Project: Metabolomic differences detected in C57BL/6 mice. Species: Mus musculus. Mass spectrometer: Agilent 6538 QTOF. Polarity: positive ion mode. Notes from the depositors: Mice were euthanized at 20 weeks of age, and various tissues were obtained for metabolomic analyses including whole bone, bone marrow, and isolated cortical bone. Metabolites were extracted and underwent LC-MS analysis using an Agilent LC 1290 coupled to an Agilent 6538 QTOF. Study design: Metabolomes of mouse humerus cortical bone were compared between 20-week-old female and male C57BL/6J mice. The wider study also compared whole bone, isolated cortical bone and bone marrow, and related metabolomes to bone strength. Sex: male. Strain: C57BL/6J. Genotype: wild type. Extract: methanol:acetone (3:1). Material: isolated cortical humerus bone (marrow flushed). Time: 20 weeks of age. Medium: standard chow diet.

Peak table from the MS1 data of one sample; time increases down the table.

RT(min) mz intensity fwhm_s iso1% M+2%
4.55 208.147 1.8e3 15 - -
4.55 793.748 1.5e3 8 - -
4.55 465.215 1.5e3 8 - -
4.55 997.719 1.5e3 11 - -
4.55 756.722 1.5e3 7 - -
4.55 945.711 1.4e3 7 - -
4.55 144.977 1.3e3 20 - -
4.55 287.891 1.3e3 11 - -
4.57 242.922 1.0e4 12 - -
4.57 353.877 7.1e3 14 - -
4.57 684.376 6.8e3 11 63 -
4.57 190.908 5.9e3 18 - -
4.57 124.920 5.1e3 18 - -
4.57 114.088 4.4e3 16 - -
4.57 478.830 3.5e3 12 - -
4.57 462.855 2.7e3 14 - -
4.57 505.829 2.1e3 12 - -
4.57 494.806 2.0e3 15 - -
4.57 260.892 1.9e3 14 - -
4.57 761.801 1.9e3 12 - -
4.57 272.178 1.8e3 15 - -
4.57 835.731 1.7e3 11 - -
4.57 698.762 1.6e3 11 - -
4.57 536.785 1.5e3 7 - -
4.57 641.798 1.4e3 10 - -
4.57 861.730 1.4e3 7 - -
4.57 1013.689 1.3e3 8 - -
4.57 852.713 1.3e3 5 - -
4.59 206.880 3.8e3 15 - -
4.59 410.840 3.7e3 11 - -
4.59 394.869 3.3e3 12 - -
4.59 276.869 2.7e3 16 - -
4.59 174.934 2.5e3 16 - -
4.59 814.527 2.3e3 8 - -
4.59 562.789 2.0e3 14 - -
4.59 520.815 1.9e3 7 - -
4.59 604.780 1.8e3 12 - -
4.59 714.738 1.6e3 10 - -
4.59 672.762 1.5e3 5 - -
4.59 620.749 1.5e3 5 - -
4.59 530.839 1.3e3 5 - -
4.62 426.818 3.6e3 5 - -
4.62 290.843 3.0e3 15 - -
4.62 473.200 2.2e3 10 - -
4.62 546.815 2.0e3 14 - -
4.62 907.441 1.8e3 7 - -
4.62 721.888 1.7e3 10 - -
4.62 579.888 1.7e3 12 - -
4.62 355.876 1.5e3 18 - -
4.64 384.196 9.9e3 10 38 -
4.64 343.983 8.1e3 15 - -
4.64 328.009 6.9e3 14 - -
4.64 316.206 4.7e3 11 - -
4.64 359.955 4.5e3 11 - -
4.64 682.394 4.3e3 12 87 -
4.64 393.185 3.9e3 5 - -
4.64 312.033 2.7e3 12 - -
4.64 189.067 2.2e3 8 - -
4.64 422.989 2.1e3 22 - -
4.64 829.373 1.9e3 7 - -
4.64 495.928 1.9e3 5 - -
4.66 222.164 1.0e4 11 - -
4.66 144.137 3.6e3 15 - -
4.66 768.477 3.0e3 8 - -
4.66 546.246 1.3e3 7 - -
4.69 193.996 7.2e3 8 - -
4.69 376.201 5.5e3 5 - -
4.69 243.991 3.9e3 8 - -
4.69 283.066 2.6e3 19 - -
4.69 313.996 2.3e3 8 - -
4.69 248.142 2.3e3 5 - -
4.69 768.959 2.2e3 11 - -
4.69 272.178 1.8e3 15 - -
4.71 178.020 6.5e3 8 - -
4.71 801.379 5.9e3 8 - -
4.71 316.200 5.0e3 12 - -
4.71 292.208 2.0e3 12 - -
4.73 315.014 3.8e3 8 - -
4.73 262.157 3.5e3 10 - -
4.73 299.037 3.5e3 10 - -
4.73 261.083 3.2e3 11 - -
4.73 259.993 2.4e3 10 - -
4.73 317.209 1.3e3 10 - -
4.75 748.516 8.8e3 10 34 -
4.75 714.376 8.8e3 14 93 -
4.75 770.503 4.2e3 5 - -
4.75 168.151 3.1e3 10 - -
4.75 774.534 3.0e3 16 - -
4.75 772.512 2.4e3 22 - -
4.75 155.067 2.4e3 10 - -
4.75 776.548 2.4e3 19 - -
4.75 364.170 1.8e3 12 - -
4.75 836.509 1.8e3 8 - -
4.78 169.168 6.9e3 48 19 -
4.78 706.395 4.7e3 10 59 -
4.78 233.151 4.4e3 12 - -
4.78 157.131 4.0e3 7 - -
4.78 746.501 3.6e3 8 - -
4.78 275.973 3.3e3 14 - -
4.78 752.547 3.2e3 19 53 -
